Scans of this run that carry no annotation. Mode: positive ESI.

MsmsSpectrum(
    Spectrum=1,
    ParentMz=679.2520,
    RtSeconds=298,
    masses=[365.136,337.104,366.138,338.107],
    heights=[1000,469,216,90]
)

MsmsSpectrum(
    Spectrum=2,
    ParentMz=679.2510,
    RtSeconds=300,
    masses=[365.135,337.104,366.138,338.108],
    heights=[1000,499,208,107]
)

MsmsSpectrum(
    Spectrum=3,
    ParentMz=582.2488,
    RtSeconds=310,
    masses=[582.246,297.121,285.122,299.137,567.225,287.137,509.219,298.131,568.228,283.108,505.219,286.130,510.223,508.213,504.216,523.237,565.240,225.100,284.115,267.112,564.234,440.191],
    heights=[1000,434,390,324,299,245,238,184,178,164,142,135,128,125,117,110,103,97,94,91,90,88]
)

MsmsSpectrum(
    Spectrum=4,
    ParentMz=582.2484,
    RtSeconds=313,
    masses=[582.248,567.223,509.218,568.226,297.123,523.235,285.119,508.212,299.139,284.115,286.128,287.136,510.222,298.129,440.187,566.219,300.145,251.118,524.238,225.101,271.105,337.100],
    heights=[1000,318,174,165,149,117,114,101,83,65,62,59,59,54,50,50,48,45,45,43,43,43]
)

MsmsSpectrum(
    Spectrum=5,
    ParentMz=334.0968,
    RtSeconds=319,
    masses=[149.060,105.034,150.063,215.023],
    heights=[1000,326,115,46]
)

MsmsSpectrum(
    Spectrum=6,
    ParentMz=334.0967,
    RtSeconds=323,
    masses=[149.059,105.034,150.063,215.021],
    heights=[1000,324,121,47]
)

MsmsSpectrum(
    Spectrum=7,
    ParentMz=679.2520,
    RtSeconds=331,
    masses=[365.136,337.104,366.140,338.108],
    heights=[1000,515,238,107]
)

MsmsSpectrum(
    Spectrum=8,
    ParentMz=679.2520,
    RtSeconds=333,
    masses=[365.135,337.104,366.138,338.107],
    heights=[1000,458,215,99]
)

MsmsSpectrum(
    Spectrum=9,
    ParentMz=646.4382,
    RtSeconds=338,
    masses=[171.138,337.105,172.141,133.086],
    heights=[1000,815,119,64]
)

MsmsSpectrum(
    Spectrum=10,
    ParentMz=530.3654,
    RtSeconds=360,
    masses=[530.367,285.064,207.055,215.021,149.058,487.546,197.014,391.087,105.032,179.000,371.074,415.265],
    heights=[1000,156,85,81,70,68,55,53,53,50,48,42]
)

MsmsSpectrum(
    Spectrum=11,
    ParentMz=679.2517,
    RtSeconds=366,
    masses=[365.135,337.104,366.139,338.107],
    heights=[1000,444,222,98]
)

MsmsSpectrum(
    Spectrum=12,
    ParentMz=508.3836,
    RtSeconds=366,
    masses=[226.215,227.220,391.087,105.034,326.214,407.057,334.097,251.080,149.059,285.065,215.020],
    heights=[1000,158,118,75,63,61,54,46,43,42,41]
)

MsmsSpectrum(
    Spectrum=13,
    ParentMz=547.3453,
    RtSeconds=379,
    masses=[547.346,337.104,338.109,233.078,375.202,199.168,200.169,545.360,234.083],
    heights=[1000,130,34,20,11,10,7,7,5]
)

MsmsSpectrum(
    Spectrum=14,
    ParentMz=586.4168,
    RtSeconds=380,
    masses=[199.169,200.172,133.087,365.138],
    heights=[1000,158,54,45]
)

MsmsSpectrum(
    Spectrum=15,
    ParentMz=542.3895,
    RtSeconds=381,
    masses=[199.169,337.105,200.172,149.057,133.086,275.152,285.065],
    heights=[1000,332,150,64,63,46,42]
)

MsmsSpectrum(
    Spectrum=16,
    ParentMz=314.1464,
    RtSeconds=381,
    masses=[149.059,105.034,150.063,215.022],
    heights=[1000,394,101,47]
)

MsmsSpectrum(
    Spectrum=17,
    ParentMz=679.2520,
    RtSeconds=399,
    masses=[365.136,337.104,366.139,338.107],
    heights=[1000,567,214,102]
)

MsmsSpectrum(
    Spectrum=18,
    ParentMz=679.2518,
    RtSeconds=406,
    masses=[365.136,337.104,366.139,338.107],
    heights=[1000,519,204,100]
)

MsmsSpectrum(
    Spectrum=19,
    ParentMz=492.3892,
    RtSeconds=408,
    masses=[254.246,255.252,334.100,105.034,149.059,389.088,475.114,407.054,365.126],
    heights=[1000,237,214,162,110,94,68,59,55]
)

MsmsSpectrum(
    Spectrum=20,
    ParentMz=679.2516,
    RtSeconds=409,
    masses=[365.136,337.105,366.140,338.109],
    heights=[1000,394,210,72]
)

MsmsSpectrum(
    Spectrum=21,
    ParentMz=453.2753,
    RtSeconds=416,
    masses=[453.275,227.201,450.268,215.022,450.771,149.058,218.100,228.204,105.034,196.085,174.072,161.061,197.011],
    heights=[1000,802,205,146,143,113,103,93,71,69,68,63,61]
)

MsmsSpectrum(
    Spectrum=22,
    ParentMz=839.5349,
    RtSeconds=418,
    masses=[839.535,227.199,228.206,837.506,838.006,707.457,133.087,177.111,541.257,708.461,229.204],
    heights=[1000,61,42,30,25,16,11,8,6,6,6]
)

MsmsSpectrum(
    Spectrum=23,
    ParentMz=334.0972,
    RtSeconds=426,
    masses=[149.059,105.034,215.022,150.062,197.010,179.000],
    heights=[1000,328,144,107,72,52]
)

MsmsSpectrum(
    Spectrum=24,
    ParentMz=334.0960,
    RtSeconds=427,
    masses=[149.060,105.034,215.021,150.063,197.012,179.004],
    heights=[1000,334,124,112,92,42]
)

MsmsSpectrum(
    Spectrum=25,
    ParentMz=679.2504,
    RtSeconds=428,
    masses=[365.136,337.103,366.139,338.108],
    heights=[1000,528,178,99]
)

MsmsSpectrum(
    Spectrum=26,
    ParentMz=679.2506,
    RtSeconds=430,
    masses=[365.136,337.104,366.139,338.108],
    heights=[1000,469,215,96]
)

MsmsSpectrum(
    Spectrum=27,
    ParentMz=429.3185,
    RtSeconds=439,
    masses=[429.319,149.059,215.024,197.011,105.034,285.067,407.048,163.072,178.999,371.074],
    heights=[1000,130,124,95,91,59,57,56,54,45]
)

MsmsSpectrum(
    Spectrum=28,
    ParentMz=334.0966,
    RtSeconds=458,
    masses=[149.060,105.034,215.022,150.063,197.012,106.038,160.991],
    heights=[1000,422,147,109,106,58,46]
)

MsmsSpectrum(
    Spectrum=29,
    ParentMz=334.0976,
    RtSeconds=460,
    masses=[149.060,105.034,215.024,150.063,197.013,95.050],
    heights=[1000,350,153,134,96,48]
)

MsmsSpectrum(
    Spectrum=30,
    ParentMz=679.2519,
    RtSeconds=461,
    masses=[365.136,337.104,366.139,338.109],
    heights=[1000,552,259,114]
)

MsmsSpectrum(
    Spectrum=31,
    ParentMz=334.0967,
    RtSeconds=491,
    masses=[149.059,105.033,150.063,215.021,197.010],
    heights=[1000,277,92,65,41]
)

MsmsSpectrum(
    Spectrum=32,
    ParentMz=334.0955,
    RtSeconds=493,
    masses=[149.059,105.034,150.063,215.025,197.015],
    heights=[1000,256,171,72,57]
)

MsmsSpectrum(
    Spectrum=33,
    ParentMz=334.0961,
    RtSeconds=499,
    masses=[149.059,105.034,150.062],
    heights=[1000,255,78]
)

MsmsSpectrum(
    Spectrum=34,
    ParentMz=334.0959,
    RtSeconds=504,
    masses=[149.059,105.034,150.064],
    heights=[1000,415,71]
)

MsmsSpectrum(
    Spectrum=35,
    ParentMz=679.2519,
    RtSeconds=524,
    masses=[365.135,337.104,366.139,338.108],
    heights=[1000,512,215,96]
)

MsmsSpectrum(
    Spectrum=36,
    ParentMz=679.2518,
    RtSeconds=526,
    masses=[365.136,337.104,366.139,338.109],
    heights=[1000,508,224,96]
)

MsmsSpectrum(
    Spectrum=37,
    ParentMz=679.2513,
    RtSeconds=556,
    masses=[365.136,337.104,366.140,338.108],
    heights=[1000,481,229,99]
)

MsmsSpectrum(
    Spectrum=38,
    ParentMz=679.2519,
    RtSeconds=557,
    masses=[365.135,337.104,366.140,338.109],
    heights=[1000,446,220,94]
)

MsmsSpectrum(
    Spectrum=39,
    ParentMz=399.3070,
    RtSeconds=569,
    masses=[399.307,115.963,255.192,117.961,339.282,396.456],
    heights=[1000,118,72,63,63,63]
)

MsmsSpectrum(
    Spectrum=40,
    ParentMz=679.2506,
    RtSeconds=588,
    masses=[365.136,337.104,366.139,338.107],
    heights=[1000,462,208,99]
)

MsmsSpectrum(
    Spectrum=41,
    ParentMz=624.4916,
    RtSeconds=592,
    masses=[622.029,540.006],
    heights=[1000,106]
)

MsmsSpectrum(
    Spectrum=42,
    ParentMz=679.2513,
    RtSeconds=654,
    masses=[365.136,337.104,366.139,338.112,367.144],
    heights=[1000,470,241,104,43]
)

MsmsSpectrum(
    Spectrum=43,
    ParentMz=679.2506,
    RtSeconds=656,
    masses=[365.136,337.103,366.138,338.108,367.144],
    heights=[1000,517,190,113,44]
)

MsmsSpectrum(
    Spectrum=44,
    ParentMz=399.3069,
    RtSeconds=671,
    masses=[399.307,115.965,116.971,133.976],
    heights=[1000,144,45,38]
)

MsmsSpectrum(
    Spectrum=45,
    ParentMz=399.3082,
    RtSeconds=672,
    masses=[399.307,115.964,116.972,117.959,133.975,311.940,163.074],
    heights=[1000,105,80,60,58,38,35]
)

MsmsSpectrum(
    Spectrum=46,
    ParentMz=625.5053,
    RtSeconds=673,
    masses=[622.029,623.032,540.006,477.988],
    heights=[1000,241,111,46]
)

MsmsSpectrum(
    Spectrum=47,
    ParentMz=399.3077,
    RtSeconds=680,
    masses=[399.308,352.680,116.972,115.964,117.957,203.022,344.665,264.098,133.974,353.184,287.122,231.009,353.685],
    heights=[1000,108,63,53,40,39,34,33,32,31,30,29,29]
)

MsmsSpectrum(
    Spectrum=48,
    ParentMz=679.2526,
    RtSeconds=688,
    masses=[365.135,337.105,366.140,338.105],
    heights=[1000,469,246,77]
)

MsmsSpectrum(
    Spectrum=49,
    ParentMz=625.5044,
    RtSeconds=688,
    masses=[622.029,623.032,540.005,477.988,558.015],
    heights=[1000,239,118,45,41]
)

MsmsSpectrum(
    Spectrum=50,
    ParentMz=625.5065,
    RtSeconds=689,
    masses=[622.029,623.032,540.006,477.989,558.017],
    heights=[1000,261,121,49,42]
)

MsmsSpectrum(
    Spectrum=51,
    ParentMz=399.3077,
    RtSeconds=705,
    masses=[399.309,115.963,133.975,189.004,179.974],
    heights=[1000,113,64,39,38]
)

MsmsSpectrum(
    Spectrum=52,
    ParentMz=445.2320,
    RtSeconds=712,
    masses=[443.334,445.232,315.095,389.167,179.067,259.035,333.105,177.028,105.033,115.965],
    heights=[1000,694,211,211,205,185,108,66,58,51]
)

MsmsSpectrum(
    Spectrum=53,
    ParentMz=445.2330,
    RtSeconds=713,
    masses=[443.334,445.232,389.165,315.095,179.068,259.034,333.107,105.035,343.164,177.027,180.071],
    heights=[1000,471,205,149,116,112,87,56,47,46,43]
)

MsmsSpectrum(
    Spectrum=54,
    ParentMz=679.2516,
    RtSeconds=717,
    masses=[365.136,337.105,366.139,338.107],
    heights=[1000,504,273,108]
)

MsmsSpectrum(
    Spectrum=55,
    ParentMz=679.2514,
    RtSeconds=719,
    masses=[365.135,337.104,366.140,338.106],
    heights=[1000,454,217,79]
)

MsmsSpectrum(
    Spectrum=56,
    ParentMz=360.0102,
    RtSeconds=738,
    masses=[163.075,105.034,250.938,164.080,266.910,84.960,214.917],
    heights=[1000,538,113,77,71,71,55]
)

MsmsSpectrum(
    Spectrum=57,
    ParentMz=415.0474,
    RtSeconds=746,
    masses=[149.059,105.034,283.026,238.999,150.983,195.011,212.985,150.063,230.995,106.037,265.015,168.996],
    heights=[1000,330,235,161,92,91,86,78,58,51,51,46]
)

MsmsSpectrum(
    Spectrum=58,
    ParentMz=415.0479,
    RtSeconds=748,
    masses=[149.060,105.034,283.025,150.985,239.001,212.985,150.062,257.009,195.009,168.995,265.016,220.988],
    heights=[1000,385,264,137,117,100,86,66,65,57,52,45]
)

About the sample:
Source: Homo sapiens
Acquired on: maXis
Study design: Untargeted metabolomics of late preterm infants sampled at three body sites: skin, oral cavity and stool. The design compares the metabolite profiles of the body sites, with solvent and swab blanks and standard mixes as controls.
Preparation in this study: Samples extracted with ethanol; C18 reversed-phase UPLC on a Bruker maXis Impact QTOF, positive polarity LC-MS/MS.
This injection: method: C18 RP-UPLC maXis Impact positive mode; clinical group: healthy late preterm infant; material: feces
